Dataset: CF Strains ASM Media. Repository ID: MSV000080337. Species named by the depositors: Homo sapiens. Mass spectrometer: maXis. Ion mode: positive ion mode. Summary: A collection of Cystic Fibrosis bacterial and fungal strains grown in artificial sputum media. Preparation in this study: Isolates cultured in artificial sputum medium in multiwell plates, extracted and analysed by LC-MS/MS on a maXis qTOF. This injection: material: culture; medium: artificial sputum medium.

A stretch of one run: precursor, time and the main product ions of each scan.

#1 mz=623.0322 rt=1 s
275.333,10
287.949,17
331.944,13
333.949,20
336.953,15
351.965,13
353.958,22
393.964,27
413.979,10
415.976,22
457.989,13
475.998,16
477.989,41
540.003,100
541.003,10
558.017,30
619.489,11
623.036,79

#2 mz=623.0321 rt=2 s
249.911,8
287.946,8
290.926,12
331.957,13
333.946,7
351.951,7
357.914,8
393.973,18
397.979,9
413.985,7
415.985,15
455.984,20
475.999,12
477.986,45
540.006,74
558.015,19
559.017,12
623.035,100

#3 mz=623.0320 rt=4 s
168.000,30
206.022,15
267.939,15
289.947,14
310.274,15
351.963,33
393.977,25
413.983,13
415.977,15
455.987,18
475.994,28
477.988,45
515.473,14
540.006,100
541.028,17
558.017,36
559.017,21
623.033,100

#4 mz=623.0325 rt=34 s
227.989,13
232.981,12
267.942,22
332.099,15
354.948,15
393.965,11
413.977,24
415.974,26
455.987,27
456.988,14
457.989,10
475.998,15
477.995,24
540.006,86
541.014,29
558.024,52
563.866,12
623.028,100

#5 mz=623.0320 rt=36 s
101.990,14
114.940,15
125.988,16
140.003,15
167.939,16
289.949,15
331.954,21
393.965,33
415.984,17
455.984,22
457.984,19
475.993,17
477.991,75
540.005,98
541.007,41
558.017,31
621.300,21
623.033,100

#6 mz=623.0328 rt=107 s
99.992,14
245.937,25
309.949,14
336.961,14
393.973,26
395.963,16
413.973,24
415.968,14
437.258,12
455.984,30
457.983,16
475.997,14
477.991,28
540.006,100
541.005,13
558.017,32
559.013,15
623.031,88

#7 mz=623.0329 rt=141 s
152.828,15
204.976,22
210.916,15
289.938,15
292.001,14
331.953,34
332.936,23
354.948,15
393.969,18
455.985,31
475.985,16
477.992,40
540.008,100
541.023,19
552.865,16
558.023,15
559.033,15
623.030,70

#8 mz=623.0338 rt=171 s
120.084,20
248.095,23
284.167,27
286.131,24
290.922,21
291.936,20
332.937,20
351.964,20
396.035,22
413.974,28
415.972,28
455.981,32
475.996,24
477.989,21
496.007,28
540.012,100
558.013,52
623.032,47

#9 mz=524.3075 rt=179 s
106.065,13
136.075,19
155.081,14
159.094,14
169.133,15
181.093,13
183.147,45
213.123,14
215.136,37
217.122,100
218.117,23
227.097,16
251.119,15
314.172,50
315.174,21
369.217,14
397.135,15
494.272,14

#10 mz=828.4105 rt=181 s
223.031,13
244.096,14
284.163,12
340.127,13
342.150,15
353.180,13
414.246,14
423.007,12
423.174,12
459.971,13
470.180,15
483.299,11
488.199,100
489.203,16
490.215,17
587.264,18
588.277,25
668.437,12

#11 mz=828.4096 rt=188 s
86.094,10
242.151,20
243.157,12
258.109,8
276.119,16
308.118,8
341.150,19
401.134,10
415.202,8
470.200,10
488.131,9
488.198,100
489.201,45
582.272,9
587.265,21
588.274,10
681.354,10
828.406,34

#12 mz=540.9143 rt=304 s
153.000,29
200.956,13
202.954,17
210.066,43
285.079,7
299.112,6
352.948,79
353.950,19
354.946,80
355.949,15
356.954,10
379.032,100
380.033,24
381.032,97
382.033,21
444.927,10
538.916,15
540.911,40

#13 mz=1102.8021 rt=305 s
456.944,11
485.144,11
540.912,16
541.783,12
541.857,14
541.916,22
542.918,17
542.995,11
560.895,100
561.183,12
561.894,20
562.894,100
563.004,12
563.903,35
564.896,70
565.008,11
565.900,32
1079.853,13

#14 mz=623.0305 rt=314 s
125.992,17
174.149,17
254.932,19
277.001,16
283.895,18
334.956,18
415.974,24
416.956,22
455.995,18
457.991,17
475.993,18
477.988,19
478.982,20
539.033,21
540.005,87
541.005,24
558.020,49
623.028,100

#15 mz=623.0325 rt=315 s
250.930,17
269.004,15
315.139,15
351.971,17
352.949,17
394.009,15
399.034,17
399.249,16
413.974,15
435.979,14
455.985,20
477.988,29
540.005,100
542.005,16
545.537,16
558.017,26
620.930,15
623.033,66

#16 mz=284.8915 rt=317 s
106.067,3
109.102,9
118.068,3
154.190,4
158.058,3
159.068,23
160.076,14
168.096,3
172.078,9
173.079,3
184.077,4
185.083,4
186.090,5
199.097,6
212.121,3
269.154,3
270.185,100
270.220,5

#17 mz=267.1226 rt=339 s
118.921,10
125.070,10
130.065,17
130.908,11
131.069,12
158.063,17
159.069,100
160.070,11
170.060,16
178.037,9
183.067,13
184.076,20
192.968,10
196.075,10
197.079,11
198.091,46
222.005,11
236.104,13

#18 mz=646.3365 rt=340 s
117.088,7
188.027,7
191.007,7
207.076,9
216.121,7
239.781,7
240.267,13
257.105,7
258.193,7
260.164,100
261.169,23
261.204,10
262.181,7
267.965,9
335.185,9
409.159,31
469.174,10
515.212,7

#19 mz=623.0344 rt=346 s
168.013,18
247.932,16
253.991,16
283.288,17
289.945,25
351.960,21
393.970,45
395.972,19
409.165,17
415.980,21
455.996,18
477.988,36
540.004,100
541.004,16
558.018,56
559.023,17
565.130,16
623.037,45

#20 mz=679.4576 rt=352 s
118.090,15
192.794,15
223.057,14
237.114,9
320.914,14
379.257,12
392.994,11
409.153,11
492.016,11
500.087,9
529.024,8
531.010,13
533.261,10
537.193,10
543.895,16
572.265,10
642.271,12
679.458,100

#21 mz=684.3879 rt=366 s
48.011,2
223.188,2
243.243,2
268.169,15
270.002,2
270.097,2
270.185,100
270.232,2
271.189,22
272.188,2
273.226,2
308.949,2
406.895,2
437.195,10
438.205,4
472.850,2
592.103,2
663.512,2

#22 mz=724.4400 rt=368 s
104.068,10
113.064,10
140.067,11
185.073,7
278.064,10
285.690,9
312.185,9
313.350,10
317.002,8
356.096,9
385.745,9
437.193,100
438.195,42
438.252,7
439.206,13
482.150,9
540.784,8
683.010,7

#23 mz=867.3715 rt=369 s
133.978,13
135.080,12
149.009,12
181.109,13
228.076,11
238.757,11
431.851,12
438.198,12
451.172,13
453.167,100
454.173,42
455.174,27
455.510,10
456.170,15
622.969,10
637.721,11
651.068,10
778.994,10

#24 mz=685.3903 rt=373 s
171.135,8
184.185,13
223.004,7
269.865,10
270.186,75
271.190,29
271.923,10
272.200,100
273.200,22
340.964,8
397.226,9
438.198,8
441.016,9
441.901,7
463.217,7
549.473,10
592.001,8
622.024,8

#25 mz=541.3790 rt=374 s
185.083,1
270.186,54
271.189,12
272.201,100
273.203,19
274.206,2

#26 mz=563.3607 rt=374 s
107.963,10
138.903,10
270.190,12
273.201,12
284.198,10
286.181,10
292.167,59
293.174,17
294.185,100
295.183,19
297.135,11
312.191,11
313.196,12
332.987,11
338.118,14
379.172,9
465.286,10
489.194,10

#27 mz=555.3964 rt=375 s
133.048,8
159.067,17
162.905,9
166.015,10
166.058,8
227.126,9
242.735,9
244.175,10
270.186,45
271.782,10
272.202,96
273.205,20
284.201,100
284.248,10
284.767,9
285.205,30
287.187,8
288.195,11

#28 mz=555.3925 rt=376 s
101.125,11
159.066,9
244.171,9
270.185,54
271.191,9
272.199,66
279.827,9
280.057,9
284.202,100
284.284,9
285.208,23
286.207,9
287.181,9
288.198,49
292.174,9
406.884,9
427.138,9
483.124,10

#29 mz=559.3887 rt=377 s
133.071,6
155.898,6
159.063,5
160.073,5
169.082,7
192.874,6
239.079,5
270.186,27
270.774,7
271.189,11
272.201,87
273.205,31
273.240,6
288.195,100
289.199,34
337.175,6
339.211,7
519.316,5

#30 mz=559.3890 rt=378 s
139.017,11
159.068,9
184.074,8
213.005,8
245.166,13
268.991,9
270.185,41
271.188,10
272.038,8
272.201,100
272.243,10
273.204,31
288.195,96
289.197,32
290.196,8
311.126,9
344.880,9
374.772,10

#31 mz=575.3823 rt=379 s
123.119,10
143.035,11
147.006,11
159.067,9
288.196,100
289.199,24
289.983,11
292.075,9
296.875,9
305.145,9
307.180,9
354.111,11
357.140,9
368.995,12
419.254,12
465.105,9
480.976,9
481.190,11

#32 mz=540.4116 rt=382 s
92.024,15
163.980,14
222.126,11
243.048,12
258.148,10
270.187,26
271.189,26
272.051,16
272.201,100
273.209,15
282.965,18
284.202,13
299.959,12
319.946,14
340.270,14
357.155,10
397.888,11
431.005,12

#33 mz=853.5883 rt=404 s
117.096,13
130.066,18
176.149,18
191.112,13
216.121,13
234.182,19
298.755,12
372.175,17
375.215,15
421.324,13
436.133,14
521.280,13
556.222,13
582.234,12
714.205,16
745.181,14
808.002,13
853.586,100

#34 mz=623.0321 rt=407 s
91.065,20
133.087,20
204.973,27
219.910,22
287.936,20
293.089,19
328.356,25
331.972,20
367.031,23
367.309,25
393.970,30
455.983,52
477.994,29
481.242,21
540.002,83
558.009,31
586.967,20
623.033,100

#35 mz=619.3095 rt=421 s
88.078,21
173.044,18
207.996,19
277.216,21
290.925,18
319.225,46
320.228,51
353.956,18
373.955,19
391.986,26
393.965,22
394.971,19
415.979,25
457.974,24
477.988,26
540.015,52
558.024,23
619.312,100

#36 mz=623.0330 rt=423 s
125.990,22
168.000,15
185.948,15
289.949,18
298.806,15
331.956,28
353.950,18
413.975,16
415.979,19
416.961,15
455.992,22
475.988,18
477.989,29
540.007,76
541.012,19
558.013,48
572.941,22
623.034,100

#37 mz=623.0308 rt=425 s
184.077,44
245.939,30
352.031,34
393.959,33
413.993,41
415.989,30
416.961,35
455.982,31
475.985,32
477.517,30
477.995,83
478.987,30
523.479,31
540.005,78
541.009,47
558.017,81
621.302,30
623.034,100

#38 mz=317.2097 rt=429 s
83.082,25
107.085,26
109.102,21
119.083,24
121.083,20
144.048,21
158.060,51
159.069,100
160.068,43
162.055,23
172.075,75
172.952,25
176.070,31
178.027,20
184.066,21
186.093,20
228.130,24
268.297,20

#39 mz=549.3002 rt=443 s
90.921,7
104.992,13
121.066,8
133.087,9
135.008,8
136.953,8
149.021,10
233.111,29
331.176,7
374.984,7
379.169,100
380.171,32
381.182,10
390.170,8
418.286,7
432.276,7
449.160,8
549.308,8

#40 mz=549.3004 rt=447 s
121.066,14
149.016,16
214.130,12
215.102,21
233.113,21
243.293,14
247.203,12
288.192,10
289.172,12
293.225,10
294.892,11
320.224,12
379.172,100
379.462,13
380.176,28
430.683,12
476.319,11
549.294,27

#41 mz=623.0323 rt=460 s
183.099,22
249.107,23
312.962,26
321.236,29
349.982,23
391.974,23
396.960,23
416.969,23
455.988,36
476.007,35
477.987,37
519.371,30
540.012,76
540.999,25
558.394,26
619.447,27
621.430,32
623.031,100

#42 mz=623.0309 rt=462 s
90.055,24
149.067,19
202.106,19
217.077,18
217.180,18
337.109,18
351.300,19
379.175,20
383.017,18
413.963,23
415.978,19
462.353,18
475.992,39
540.005,70
609.816,18
619.435,26
620.445,43
623.034,100

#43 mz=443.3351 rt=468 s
102.088,7
116.034,10
142.959,9
159.027,12
238.152,8
271.134,7
279.149,9
283.256,15
284.033,9
300.293,9
301.179,10
330.232,10
337.201,8
340.310,9
368.342,8
399.245,8
399.281,9
443.334,100

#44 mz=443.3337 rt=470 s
121.103,11
188.074,6
189.163,7
234.150,10
259.197,5
264.071,6
282.267,6
283.264,15
284.267,9
293.191,10
300.291,12
310.187,6
340.319,14
341.327,6
387.962,5
407.168,8
440.421,11
443.335,100

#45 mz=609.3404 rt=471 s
97.103,13
163.072,10
233.105,13
237.300,10
255.100,11
263.112,14
282.300,11
295.062,12
299.160,10
311.294,13
327.143,12
364.176,11
384.193,10
437.828,12
509.780,10
517.293,11
607.318,14
609.337,100

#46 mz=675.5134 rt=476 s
87.044,4
164.917,7
179.174,4
184.072,5
184.103,6
277.229,5
295.930,5
298.703,5
321.241,100
321.289,6
322.241,17
322.272,6
358.192,5
369.369,7
377.266,38
378.266,16
381.263,4
593.481,5

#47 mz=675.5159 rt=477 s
80.947,7
106.976,6
169.866,6
181.159,7
184.074,11
187.158,7
233.071,7
254.038,7
274.137,8
318.241,8
321.239,100
322.243,13
333.989,7
375.245,7
377.266,61
378.269,17
381.260,9
587.367,6

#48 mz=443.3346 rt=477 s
131.001,10
145.053,9
169.014,12
181.952,11
182.959,8
196.987,14
217.033,10
237.116,8
283.262,9
326.148,10
328.255,13
335.166,12
340.322,14
341.330,9
343.309,8
390.028,8
401.321,11
443.333,100

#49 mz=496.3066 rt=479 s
121.000,15
124.118,15
142.950,14
168.011,11
202.186,11
227.063,13
260.167,100
261.162,13
262.169,16
337.281,11
377.257,28
378.263,11
379.284,12
403.818,11
436.980,12
437.292,14
437.375,13
477.400,11

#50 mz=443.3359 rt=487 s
82.943,13
159.073,14
162.101,10
163.014,10
164.084,13
188.071,15
202.101,10
216.127,17
243.163,11
263.235,12
275.122,13
283.263,14
302.197,11
309.274,10
323.129,12
399.241,10
415.902,14
443.332,100

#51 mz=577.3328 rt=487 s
95.089,10
184.069,10
197.043,10
211.155,10
233.113,21
254.022,11
261.145,16
299.305,10
342.308,11
379.102,13
379.170,100
379.214,24
380.171,22
381.171,9
406.334,10
407.200,52
408.205,31
519.262,12

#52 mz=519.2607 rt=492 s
80.954,11
139.074,14
140.065,12
193.159,11
223.087,12
251.047,12
252.045,11
307.109,12
311.305,14
324.338,13
325.216,10
337.255,10
363.170,12
407.200,11
436.228,11
476.245,12
516.365,11
519.262,100

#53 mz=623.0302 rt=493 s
105.989,25
121.982,24
222.055,25
272.179,23
292.919,24
349.982,25
393.972,22
395.955,24
435.182,23
457.977,25
458.021,25
521.266,23
540.009,100
541.004,34
558.019,38
610.140,24
618.753,24
623.032,76

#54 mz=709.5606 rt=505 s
153.057,4
157.052,4
184.073,7
264.270,5
344.065,5
351.293,5
353.107,4
353.267,100
354.269,23
355.285,6
374.338,5
378.300,15
378.335,6
379.281,100
379.334,6
380.286,29
381.294,9
707.408,5

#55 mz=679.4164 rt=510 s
150.064,8
208.891,8
264.265,6
302.173,6
323.187,10
325.184,7
348.259,6
349.272,8
350.243,6
353.211,7
374.068,6
497.047,8
552.324,13
607.387,13
663.448,7
664.732,8
677.403,9
679.421,100

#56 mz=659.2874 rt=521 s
219.174,9
220.214,11
294.943,10
298.233,11
305.097,10
316.181,11
341.166,10
343.295,9
371.332,11
391.160,9
495.284,11
521.451,9
551.343,20
581.248,9
583.244,14
583.323,9
607.395,16
659.288,100

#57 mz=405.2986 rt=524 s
70.923,54
93.072,66
98.986,60
108.091,64
153.003,66
182.083,73
184.077,56
195.089,100
208.937,60
212.095,55
220.863,66
239.236,55
241.199,66
256.003,65
264.270,61
265.290,54
340.839,68
369.396,57

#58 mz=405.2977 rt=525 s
118.856,79
126.008,51
171.028,66
175.150,56
182.083,82
195.098,61
223.120,42
232.144,79
237.177,65
255.224,41
264.267,100
265.073,53
271.979,76
273.861,73
288.195,59
289.090,39
326.278,55
349.183,60

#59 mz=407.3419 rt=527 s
93.072,7
124.083,8
159.031,8
182.080,7
184.073,9
185.076,6
209.095,6
210.154,8
215.020,8
215.963,6
240.091,7
253.956,6
264.270,13
311.171,6
335.251,8
337.723,7
405.330,6
407.341,100

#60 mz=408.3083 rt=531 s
95.085,50
131.092,54
136.075,48
148.977,59
153.020,59
170.997,55
182.086,100
182.108,48
184.075,78
195.090,93
196.097,59
224.140,53
250.180,96
257.229,51
264.269,55
265.281,49
327.676,51
352.027,58
